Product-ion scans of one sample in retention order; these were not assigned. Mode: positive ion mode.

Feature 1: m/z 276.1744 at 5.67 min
59.0549, 5
84.0806, 15
90.9987, 5
158.0342, 6
168.9903, 21
178.8570, 6
179.1969, 6
184.1377, 6
204.2383, 6
231.1137, 10
253.0842, 14
276.1761, 100

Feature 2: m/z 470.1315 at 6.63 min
202.1217, 15
292.1551, 2
295.1426, 3
307.1431, 8
323.1375, 100
324.1456, 8
470.1292, 98

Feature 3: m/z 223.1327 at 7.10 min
80.0138, 30
81.0331, 31
99.0023, 30
117.0537, 100
163.1106, 37
171.8792, 31
175.7959, 28
177.0903, 53
177.1263, 54
179.1056, 35
194.1478, 35
205.0840, 33
205.1217, 78
210.8835, 29

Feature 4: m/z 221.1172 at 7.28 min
114.0312, 5
114.0406, 4
120.9032, 5
129.8891, 5
133.0998, 5
147.0806, 5
161.0603, 7
161.0961, 9
161.1324, 7
165.0545, 15
175.1117, 14
179.1066, 16
188.0439, 6
203.0698, 9
203.1065, 15
203.1418, 6
221.1135, 100

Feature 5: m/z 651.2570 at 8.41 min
336.1189, 66
337.1219, 100
338.1243, 64

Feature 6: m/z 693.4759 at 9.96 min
59.0170, 2
61.8884, 2
77.0516, 5
160.8578, 2
184.0725, 10
225.9822, 2
238.2232, 2
243.7671, 2
294.8164, 2
319.2341, 2
322.3665, 2
351.0332, 2
353.1317, 2
408.9771, 2
459.7972, 2
525.5529, 2
689.8193, 2
693.4725, 100

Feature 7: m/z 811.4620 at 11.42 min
60.8997, 5
122.9255, 6
147.8474, 7
198.9742, 11
221.2251, 6
222.7900, 5
230.9933, 5
270.9847, 14
285.2411, 14
301.2119, 15
307.2226, 9
325.2328, 25
357.2365, 6
375.2478, 39
522.4621, 6
526.5509, 5
555.2188, 58
583.2496, 65
585.4449, 100
703.8895, 5
780.9973, 5
811.4564, 60

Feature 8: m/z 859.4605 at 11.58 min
50.0205, 2
182.1791, 2
242.2427, 2
270.9842, 16
288.9952, 4
294.8425, 2
301.2103, 4
321.1801, 13
329.0242, 10
441.2950, 11
506.5927, 2
555.2137, 4
555.7422, 2
583.2488, 100
603.2181, 36
662.1793, 3
677.3820, 2
757.5931, 2
859.4552, 63

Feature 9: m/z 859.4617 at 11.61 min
58.9340, 2
60.9870, 3
168.0930, 2
206.7725, 2
207.1950, 2
270.9840, 16
295.8881, 2
301.2111, 5
313.9257, 3
321.1782, 12
329.0263, 7
441.2941, 15
488.8212, 3
524.2815, 2
555.2089, 4
583.2492, 100
603.2188, 40
666.8777, 3
738.1702, 3
812.4662, 2
859.4548, 68

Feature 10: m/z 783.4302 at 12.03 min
87.0459, 2
270.9849, 10
273.1791, 9
288.9945, 2
329.0277, 4
555.2182, 100
556.2211, 3
783.4255, 52

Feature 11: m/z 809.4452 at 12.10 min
89.9373, 5
135.1799, 2
216.2550, 2
270.9843, 12
273.1787, 8
288.9954, 4
299.1951, 7
299.3612, 2
329.0280, 6
555.2183, 100
581.2329, 54
667.2416, 2
809.4412, 81

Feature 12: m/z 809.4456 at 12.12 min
89.9367, 3
230.9917, 2
270.9849, 14
273.1807, 5
288.9956, 4
299.1949, 8
329.0277, 8
555.2184, 100
556.2187, 6
581.2338, 50
582.2304, 3
809.4413, 84

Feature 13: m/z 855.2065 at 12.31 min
134.1751, 6
178.0296, 6
271.2670, 6
331.0091, 6
332.0563, 7
395.1150, 7
479.0501, 6
546.6976, 7
556.1437, 6
855.2009, 100

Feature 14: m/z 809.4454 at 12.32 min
89.9370, 4
270.9849, 18
273.1791, 5
288.9966, 3
299.1948, 8
329.0263, 9
555.2181, 100
581.2336, 61
809.4410, 98

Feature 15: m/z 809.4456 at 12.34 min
89.9368, 5
205.1266, 2
234.1975, 2
252.1990, 2
254.8212, 2
270.9843, 12
273.1784, 7
288.9943, 4
299.1941, 10
329.0251, 5
330.3386, 2
438.3483, 2
555.2186, 100
581.2341, 54
698.6500, 2
809.4405, 88

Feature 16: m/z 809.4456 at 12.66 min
53.9893, 3
59.0476, 3
123.9326, 3
182.1150, 3
198.9747, 3
218.2558, 3
218.8077, 4
270.9839, 21
273.1793, 8
293.3635, 3
299.1944, 12
329.0262, 9
341.3449, 3
472.7653, 3
476.0333, 5
489.7932, 3
537.8512, 3
555.2178, 100
581.2327, 70
809.4405, 89

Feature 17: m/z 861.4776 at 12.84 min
58.8992, 4
86.9973, 5
101.0692, 4
112.9806, 4
120.0409, 4
125.9511, 4
132.9400, 4
210.9089, 4
270.9844, 17
271.7045, 4
271.8073, 4
301.2120, 7
323.1942, 11
329.0285, 10
333.9071, 4
406.1736, 4
413.3790, 4
419.6635, 4
583.2499, 100
605.2333, 38
641.1804, 4
861.4727, 72

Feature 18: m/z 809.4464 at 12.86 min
86.9486, 2
89.9377, 4
125.8801, 2
173.9217, 2
186.0500, 2
263.2118, 2
270.9843, 19
273.1797, 9
288.9983, 4
299.1949, 11
329.0267, 7
375.1764, 2
403.6543, 2
415.7726, 2
521.6211, 2
555.2191, 100
581.1534, 2
581.2345, 75
582.2319, 2
673.5679, 2
675.9562, 2
809.4421, 93

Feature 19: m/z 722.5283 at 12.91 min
397.1531, 3
467.2325, 25
537.3105, 100
607.3886, 19

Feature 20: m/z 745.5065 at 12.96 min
67.0578, 2
69.0442, 100
69.9244, 3
110.0775, 2
195.0031, 5
195.0990, 9
252.7711, 2
349.3918, 3
467.3730, 10
484.8427, 3
489.3530, 18
537.3084, 7
573.4830, 3
656.7531, 3

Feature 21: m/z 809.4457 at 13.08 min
56.9140, 4
89.9367, 5
183.9212, 5
198.9726, 5
261.1658, 4
270.9835, 18
273.1773, 13
299.1929, 12
329.0247, 6
408.0178, 5
555.2188, 100
581.2330, 82
646.8989, 5
686.4516, 5
802.8676, 5
809.4422, 87

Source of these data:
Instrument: LTQ Orbitrap Elite
Run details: run type: pooled QC
Study: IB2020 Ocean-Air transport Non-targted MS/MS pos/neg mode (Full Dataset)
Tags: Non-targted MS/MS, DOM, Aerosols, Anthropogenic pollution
